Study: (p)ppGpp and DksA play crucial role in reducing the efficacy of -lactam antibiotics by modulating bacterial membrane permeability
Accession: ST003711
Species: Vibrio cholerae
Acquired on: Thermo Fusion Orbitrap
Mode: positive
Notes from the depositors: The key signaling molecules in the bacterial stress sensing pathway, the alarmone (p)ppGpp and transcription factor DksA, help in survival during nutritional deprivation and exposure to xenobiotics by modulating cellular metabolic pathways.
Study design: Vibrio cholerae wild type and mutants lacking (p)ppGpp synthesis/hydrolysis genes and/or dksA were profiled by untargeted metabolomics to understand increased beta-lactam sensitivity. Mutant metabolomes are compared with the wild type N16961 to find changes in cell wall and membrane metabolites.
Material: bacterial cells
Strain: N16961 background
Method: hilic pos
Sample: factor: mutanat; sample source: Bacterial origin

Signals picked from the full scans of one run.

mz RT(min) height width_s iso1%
309.2466 0.16 5.4e3 11 -
137.9436 0.16 5.0e3 44 -
680.3977 0.16 4.7e3 14 -
852.5488 0.25 4.9e3 11 -
202.9693 0.28 5.9e3 19 -
964.2197 0.28 5.0e3 21 -
267.1720 0.31 4.7e3 25 -
865.5644 0.37 5.7e3 19 -
263.2493 0.37 5.3e3 21 -
829.6218 0.37 5.3e3 43 -
586.4966 0.37 4.8e3 19 -
968.2146 0.37 4.6e3 7 -
192.1747 0.37 4.6e3 41 -
207.1591 0.40 4.6e3 41 -
661.4376 0.43 4.9e3 27 -
770.3038 0.43 4.9e3 27 -
343.2246 0.43 4.6e3 7 -
414.2153 0.46 5.0e4 12 -
434.3127 0.46 4.7e4 11 -
376.2596 0.46 3.7e4 18 25
473.2648 0.46 2.0e4 9 -
132.1020 0.46 4.9e3 27 -
855.5786 0.46 4.6e3 28 -
920.3634 0.49 5.3e3 28 -
136.1050 0.55 5.3e3 39 -
760.2203 0.55 5.1e3 39 -
674.4057 0.55 4.8e3 25 -
754.3301 0.55 4.8e3 27 -
800.7787 0.57 6.2e3 28 -
994.0988 0.57 5.6e3 16 -
918.2950 0.60 4.9e3 12 -
680.3976 0.63 6.4e3 21 -
200.1838 0.63 4.6e3 44 -
306.2721 0.66 4.8e3 21 -
844.6348 0.69 4.6e3 11 -
414.2153 0.75 7.2e4 12 -
434.3127 0.75 7.1e4 7 22
376.2595 0.75 6.5e4 7 -
584.9330 0.75 3.7e4 11 -
416.2146 0.75 8.1e3 11 -
407.6917 0.75 5.9e3 25 -
124.0870 0.75 5.4e3 35 -
294.8342 0.75 5.0e3 11 -
293.1748 0.78 5.9e3 43 -
491.2684 0.78 5.5e3 12 -
777.8522 0.81 6.8e3 32 -
444.4050 0.81 4.6e3 19 -
502.2646 0.87 5.3e3 43 -
387.1367 0.90 6.8e4 9 18
444.2991 0.90 5.0e4 7 -
583.3057 0.90 4.9e4 9 28
371.1056 0.90 4.6e4 9 -
419.1243 0.90 4.6e4 7 25
560.3864 0.90 4.4e4 7 -
387.1005 0.90 3.9e4 5 -
509.2790 0.90 3.5e4 7 -
655.3160 0.90 3.4e4 7 -
795.2895 0.90 3.0e4 7 -
721.2373 0.90 2.6e4 5 -
491.2923 0.90 2.2e4 7 -
531.3348 0.90 1.9e4 7 -
508.3185 0.90 1.7e4 7 -
385.1785 0.90 1.0e4 7 -
379.1704 0.93 6.9e4 7 -
548.3465 0.93 6.6e4 7 -
704.5225 0.93 6.2e4 7 -
488.3253 0.93 5.6e4 7 -
364.3421 0.93 4.2e4 7 -
676.4912 0.93 4.2e4 7 -
672.3426 0.93 3.3e4 7 -
781.2736 0.93 3.3e4 7 50
457.3209 0.93 3.3e4 9 -
743.3179 0.93 3.3e4 7 -
357.2403 0.93 3.2e4 7 -
373.1211 0.93 2.8e4 9 -
729.3023 0.93 2.4e4 7 -
767.2580 0.93 2.3e4 7 -
475.1531 0.93 2.3e4 7 -
509.2547 0.93 2.2e4 7 -
699.4364 0.93 1.9e4 7 -
347.3157 0.93 8.0e3 11 -
289.2374 0.93 5.6e3 48 -
592.3725 0.96 5.8e4 7 -
636.3988 0.96 4.2e4 7 -
375.0793 0.96 2.3e4 9 -
719.4858 0.99 7.4e4 5 -
743.4837 0.99 5.9e4 7 -
523.4723 0.99 4.3e4 7 -
521.4566 0.99 4.2e4 7 -
424.7505 0.99 3.0e4 7 -
566.3398 0.99 1.1e4 7 -
463.0277 0.99 7.3e3 9 -
839.2885 1.02 1.5e4 5 -
390.2394 1.05 3.3e4 9 -
882.5686 1.08 7.2e4 7 37
408.3674 1.08 7.0e4 9 -
502.3161 1.08 6.0e4 11 -
430.2428 1.08 4.5e4 11 -
350.3262 1.08 4.2e4 12 -
477.3430 1.11 7.7e4 7 -
499.2684 1.11 7.1e4 9 -
325.2373 1.11 6.3e4 7 -
361.2360 1.11 5.3e4 9 -
518.3108 1.11 5.0e4 7 -
796.5690 1.11 4.7e4 7 -
459.2494 1.11 4.6e4 9 -
667.9500 1.11 3.9e4 7 -
555.2355 1.11 3.5e4 9 -
565.3153 1.11 3.3e4 7 -
307.2268 1.11 2.3e4 9 -
444.3316 1.11 2.1e4 7 -
263.1278 1.11 1.6e4 7 -
404.2648 1.11 1.4e4 12 -
393.1869 1.14 7.3e4 9 -
776.5729 1.14 7.1e4 5 -
551.1440 1.14 6.3e4 7 -
353.1961 1.14 5.7e4 9 -
463.8008 1.14 5.6e4 12 42
405.2046 1.14 5.5e4 9 -
534.3060 1.14 5.4e4 7 -
664.4624 1.14 4.8e4 11 -
531.2584 1.14 3.6e4 5 -
107.0856 1.14 3.5e4 7 -
869.5580 1.14 2.1e4 7 -
272.2220 1.17 7.1e4 7 -
730.2298 1.17 5.8e4 9 -
297.1333 1.17 5.3e4 7 -
515.2639 1.17 4.6e4 7 -
643.4164 1.17 3.9e4 11 -
598.3819 1.17 2.3e4 11 88
521.3852 1.17 1.4e4 7 -
469.1624 1.20 7.2e4 7 -
313.2737 1.20 7.1e4 9 -
322.2119 1.20 4.5e4 9 -
339.2895 1.20 4.4e4 7 -
533.2745 1.20 4.2e4 7 -
365.9188 1.20 4.0e4 11 55
320.2068 1.20 3.6e4 7 -
467.3479 1.20 2.4e4 7 -
464.2280 1.22 5.2e4 7 -
139.9147 1.22 4.8e4 7 -
478.8064 1.22 4.7e4 9 58
336.2017 1.22 3.6e4 7 -
457.2574 1.22 2.8e4 14 -
673.4271 1.22 2.6e4 7 -
123.0805 1.22 1.9e4 7 -
271.5259 1.25 7.1e4 7 -
289.1412 1.25 2.6e4 5 -
499.3378 1.28 6.4e4 7 -
428.7984 1.28 4.4e4 11 59
337.2172 1.28 3.3e4 9 -
318.1913 1.28 2.2e4 18 -
231.0994 1.28 1.7e4 27 -
518.2644 1.31 7.6e4 5 -
326.2074 1.31 7.3e4 5 -
419.7749 1.31 6.9e4 5 -
608.3855 1.31 6.9e4 5 -
479.2995 1.31 6.8e4 5 -
726.4469 1.31 6.6e4 7 -
439.2914 1.31 6.6e4 5 -
565.3617 1.31 6.1e4 7 -
754.4784 1.31 6.0e4 7 -
299.1490 1.31 5.5e4 5 -
344.2544 1.31 5.5e4 7 -
390.2486 1.31 5.2e4 7 -
260.2585 1.31 5.1e4 5 -
584.8581 1.31 4.9e4 7 -
555.4119 1.31 4.9e4 7 -
652.4113 1.31 4.8e4 5 -
738.4474 1.31 4.5e4 7 -
288.2534 1.31 4.5e4 9 -
581.2397 1.31 4.3e4 5 -
474.2591 1.31 4.2e4 7 -
329.2436 1.31 3.9e4 5 -
552.3756 1.31 3.7e4 5 -
464.2178 1.31 3.2e4 7 -
446.2384 1.31 3.1e4 9 -
601.3697 1.31 2.7e4 7 -
476.3537 1.31 2.2e4 9 -
370.2341 1.31 2.0e4 9 -
507.2698 1.31 1.7e4 14 -
277.2645 1.31 1.5e4 11 -
672.4087 1.34 7.3e4 7 70
362.3265 1.34 6.6e4 7 -
499.3965 1.34 6.5e4 7 -
365.1572 1.34 6.3e4 7 -
300.2018 1.34 6.0e4 16 -
242.2842 1.34 4.7e4 5 -
321.1310 1.34 4.4e4 9 -
528.1888 1.34 4.0e4 7 -
498.3650 1.34 3.9e4 11 -
541.2621 1.34 3.9e4 7 -
316.1757 1.34 3.1e4 11 -
530.2043 1.34 2.7e4 7 -
283.1752 1.34 1.8e4 14 -
462.7428 1.34 1.7e4 7 -
372.2744 1.34 1.5e4 7 -
485.2581 1.34 1.4e4 11 -
830.5515 1.37 7.3e4 9 49
509.8856 1.37 5.8e4 11 74
696.5382 1.37 5.7e4 14 41
472.3216 1.37 5.2e4 7 -
239.1490 1.37 3.8e4 16 -
814.5752 1.37 3.1e4 16 -
385.2811 1.37 3.0e4 16 -
498.4014 1.40 4.4e4 14 -
277.1048 1.40 3.7e4 14 -
156.1383 1.40 3.6e4 12 -
316.2232 1.40 2.5e4 19 -
165.0509 1.40 2.2e4 19 -
528.8635 1.40 1.5e4 9 -
412.3046 1.40 1.4e4 14 -
140.0020 1.43 6.8e4 19 -
385.3174 1.43 5.5e4 14 17
195.1227 1.43 4.9e4 19 -
357.2861 1.43 3.9e4 18 -
233.0786 1.43 3.5e4 16 -
344.2657 1.43 3.1e4 16 -
330.2501 1.43 2.7e4 12 -
218.9433 1.43 2.4e4 14 -
310.1529 1.43 1.8e4 11 -
441.3073 1.43 1.4e4 12 -
584.9332 1.43 1.4e4 14 -
249.1574 1.43 1.4e4 11 -
166.0863 1.43 7.1e3 37 -
181.0285 1.46 6.2e4 19 -
272.1969 1.46 3.5e4 20 -
234.9172 1.46 2.9e4 23 -
146.0812 1.46 2.3e4 14 -
138.9384 1.46 2.3e4 21 -
525.8806 1.46 2.0e4 5 48
158.0125 1.46 1.7e4 18 -
130.1591 1.46 1.7e4 44 -
173.1285 1.46 1.7e4 20 -
318.7196 1.46 1.7e4 14 -
299.1983 1.46 1.6e4 18 -
72.0809 1.46 1.5e4 14 -
120.9663 1.46 1.3e4 12 -
271.1307 1.46 1.1e4 18 -
541.3484 1.46 1.0e4 16 -
176.8753 1.46 9.7e3 7 -
542.5146 1.46 9.2e3 11 -
340.6854 1.46 8.7e3 9 -
534.3122 1.46 8.6e3 21 -
248.7814 1.46 7.9e3 11 -
488.5507 1.46 7.8e3 9 -
507.2945 1.46 7.4e3 7 -
456.6026 1.46 7.0e3 7 -
184.1445 1.46 6.6e3 16 -
499.3493 1.46 5.0e3 11 -
164.0931 1.49 6.4e4 14 -
469.3386 1.49 3.9e4 30 30
320.7168 1.49 2.8e4 16 -
313.2140 1.49 2.6e4 18 -
394.6494 1.49 2.3e4 14 -
151.0965 1.49 1.7e4 18 -
544.5117 1.49 1.6e4 11 -
412.7965 1.49 1.5e4 9 45
122.9246 1.49 1.4e4 21 -
264.7555 1.49 1.4e4 14 -
89.1075 1.49 1.2e4 12 -
188.8254 1.49 1.2e4 14 -
454.6051 1.49 1.2e4 11 -
194.1176 1.49 1.1e4 21 -
490.2861 1.49 1.0e4 14 -
560.4857 1.49 9.5e3 7 -
695.5063 1.49 8.9e3 12 -
526.5407 1.49 8.8e3 9 -
363.7098 1.49 8.4e3 7 -
289.1414 1.49 7.7e3 14 -
528.5373 1.49 7.5e3 11 -
346.2337 1.49 6.9e3 11 -
211.0844 1.49 5.8e3 7 -
114.8929 1.52 6.7e4 19 -
260.7609 1.52 3.4e4 14 -
189.0524 1.52 2.9e4 12 -
334.6934 1.52 2.5e4 14 -
396.6467 1.52 2.2e4 14 -
410.6233 1.52 2.0e4 16 -
246.7840 1.52 2.0e4 16 -
470.5792 1.52 1.9e4 12 -
412.6206 1.52 1.8e4 14 -
138.0914 1.52 1.8e4 14 -
486.5531 1.52 1.7e4 11 -
711.5018 1.52 1.4e4 12 -
484.5559 1.52 1.3e4 11 -
472.5765 1.52 1.2e4 11 -
197.0687 1.52 1.2e4 9 -
378.6754 1.52 1.1e4 12 -
392.6520 1.52 1.1e4 11 -
452.6078 1.52 1.1e4 11 -
116.8910 1.52 1.1e4 18 -
466.5843 1.52 9.4e3 9 -
597.4337 1.52 9.4e3 12 -
618.4445 1.52 8.9e3 9 -
304.7428 1.52 8.7e3 11 -
546.5092 1.52 8.3e3 9 -
620.4416 1.52 8.0e3 7 -
380.6727 1.52 7.5e3 9 -
100.0758 1.52 6.6e3 12 -
213.8473 1.52 6.6e3 9 -
421.6685 1.52 6.3e3 7 -
236.9154 1.52 6.3e3 9 -
118.0863 1.52 6.0e3 20 -
123.0554 1.55 4.9e4 14 -
336.6907 1.55 4.0e4 14 -
262.7580 1.55 3.5e4 14 -
114.8940 1.55 3.1e4 18 -
338.6881 1.55 2.5e4 14 -
468.5818 1.55 2.3e4 14 -
244.7869 1.55 2.1e4 16 -
186.8283 1.55 1.9e4 16 -
322.7139 1.55 1.7e4 12 -
159.1128 1.55 1.7e4 23 -
353.2224 1.55 1.4e4 34 -
398.6441 1.55 1.2e4 11 -
408.6262 1.55 1.2e4 11 -
297.2401 1.55 1.0e4 18 -
887.4546 1.55 8.9e3 9 -
414.6179 1.55 8.3e3 9 -
170.8544 1.55 8.1e3 9 -
320.2878 1.55 6.7e3 44 -
573.4112 1.55 5.9e3 25 -
292.2201 1.55 5.1e3 30 -
817.7139 1.58 3.0e4 11 -
297.1326 1.58 2.8e4 20 -
819.7111 1.58 2.4e4 9 -
838.6432 1.58 2.0e4 9 -
582.4225 1.58 1.9e4 27 41
815.7164 1.58 1.8e4 12 -
843.5984 1.58 1.8e4 7 -
840.6406 1.58 1.7e4 7 -
861.5697 1.58 1.4e4 11 -
484.3494 1.58 1.3e4 18 -
96.9219 1.58 1.3e4 21 -
371.3157 1.58 1.3e4 30 -
134.0813 1.58 1.2e4 12 -
566.9222 1.58 1.1e4 20 -
176.0376 1.58 9.7e3 16 -
841.6017 1.58 9.7e3 9 -
836.6462 1.58 9.6e3 9 -
866.5252 1.58 9.4e3 12 -
241.1547 1.58 8.6e3 23 -
864.5282 1.58 8.1e3 7 -
276.2535 1.58 6.6e3 35 -
194.1468 1.58 6.2e3 18 -
880.5023 1.58 5.9e3 7 -
445.1204 1.58 4.8e3 20 -
775.8551 1.61 6.3e4 5 -
777.8523 1.61 6.3e4 7 -
773.8581 1.61 4.9e4 7 -
779.8494 1.61 3.7e4 7 -
796.7847 1.61 3.0e4 7 -
798.7817 1.61 3.0e4 7 -
771.8609 1.61 2.8e4 7 -
794.7873 1.61 2.7e4 7 -
757.8842 1.61 2.4e4 5 -
759.8811 1.61 2.2e4 5 -
122.0813 1.61 2.0e4 28 -
780.8107 1.61 1.8e4 7 -
781.8467 1.61 1.7e4 5 -
371.2653 1.61 1.6e4 18 -
821.7084 1.61 1.4e4 7 -
69.0449 1.61 1.1e4 11 -
663.4536 1.61 9.5e3 21 -
391.2844 1.61 7.8e3 23 -
598.4176 1.61 7.8e3 16 -
398.2417 1.61 7.3e3 14 -
225.1962 1.61 6.6e3 47 -
108.0557 1.61 6.0e3 20 -
446.2598 1.61 5.7e3 9 -
537.1662 1.61 4.7e3 20 -
758.9197 1.64 5.2e4 11 -
750.9316 1.64 4.0e4 9 -
760.9171 1.64 2.7e4 9 -
734.9927 1.64 2.4e4 53 -
738.9518 1.64 2.3e4 11 -
302.2074 1.64 2.0e4 21 -
572.9898 1.64 2.0e4 16 -
680.4807 1.64 1.9e4 25 52
736.9548 1.64 1.8e4 9 -
571.9913 1.64 1.4e4 11 -
340.1253 1.64 1.3e4 14 -
575.9856 1.64 1.1e4 7 -
297.0583 1.64 1.1e4 23 -
449.3489 1.64 1.1e4 23 -
342.2389 1.64 9.4e3 20 -
668.5211 1.64 9.2e3 14 -
534.2911 1.64 7.6e3 46 -
285.0983 1.64 7.0e3 16 -
81.0530 1.64 6.9e3 42 -
769.5411 1.64 6.7e3 20 -
141.1638 1.64 6.5e3 37 -
117.1023 1.64 6.1e3 20 -
430.2438 1.64 5.7e3 21 -
334.7641 1.67 7.5e4 12 43
732.9959 1.67 2.1e4 53 -
573.9881 1.67 1.8e4 7 -
157.1224 1.67 1.5e4 131 -
574.9867 1.67 1.4e4 18 -
